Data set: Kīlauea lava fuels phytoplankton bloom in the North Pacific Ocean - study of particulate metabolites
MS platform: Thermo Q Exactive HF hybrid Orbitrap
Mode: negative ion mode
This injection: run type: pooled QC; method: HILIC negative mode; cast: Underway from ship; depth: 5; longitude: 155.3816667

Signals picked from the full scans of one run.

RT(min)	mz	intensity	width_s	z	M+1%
18.60	82.0287	1.2e5	18	-	-
18.60	136.0508	1.0e5	16	-	-
18.60	191.9754	7.2e4	14	-	-
18.60	163.0619	6.9e4	11	-	-
18.62	187.9304	1.0e5	32	-	-
18.62	95.9791	8.9e4	61	-	-
18.63	132.0558	1.5e5	12	-	-
18.63	148.0509	1.3e5	8	-	-
18.63	271.9011	5.2e4	7	-	-
18.65	91.0290	1.6e5	13	-	-
18.65	111.0190	9.4e4	23	-	-
18.65	233.1546	6.9e4	13	-	-
18.66	60.9735	9.6e4	27	-	-
18.66	61.0204	8.1e4	10	-	-
18.66	203.9363	7.0e4	6	-	-
18.70	115.0754	3.4e5	19	-	-
18.70	112.9846	1.3e5	43	-	-
18.70	98.0237	8.3e4	34	-	-
18.73	250.8944	7.8e4	14	-	-
18.74	107.0492	6.4e4	8	-	-
18.76	120.0558	5.7e4	5	-	-
18.77	61.0093	9.7e4	7	-	-
18.77	227.2013	5.2e4	7	-	-
18.81	60.8695	3.4e5	12	-	-
18.81	125.8991	2.0e5	86	-	-
18.82	118.9412	1.5e5	14	-	-
18.82	291.8693	1.1e5	9	-	-
18.84	165.0187	7.5e4	21	-	-
18.85	138.9314	7.8e4	8	-	-
18.87	158.9247	1.7e5	10	-	-
18.87	60.9743	1.5e5	12	-	-
18.87	269.9021	6.0e4	10	-	-
18.88	61.0037	1.2e5	8	-	-
18.88	160.9785	8.9e4	10	-	-
18.90	78.9579	9.8e4	11	-	-
18.95	61.0269	2.3e5	25	-	-
18.96	115.0754	2.8e5	10	-	-
18.98	60.9786	1.2e5	10	-	-
18.98	237.9045	8.5e4	29	-	-
18.99	214.9334	9.5e4	30	-	-
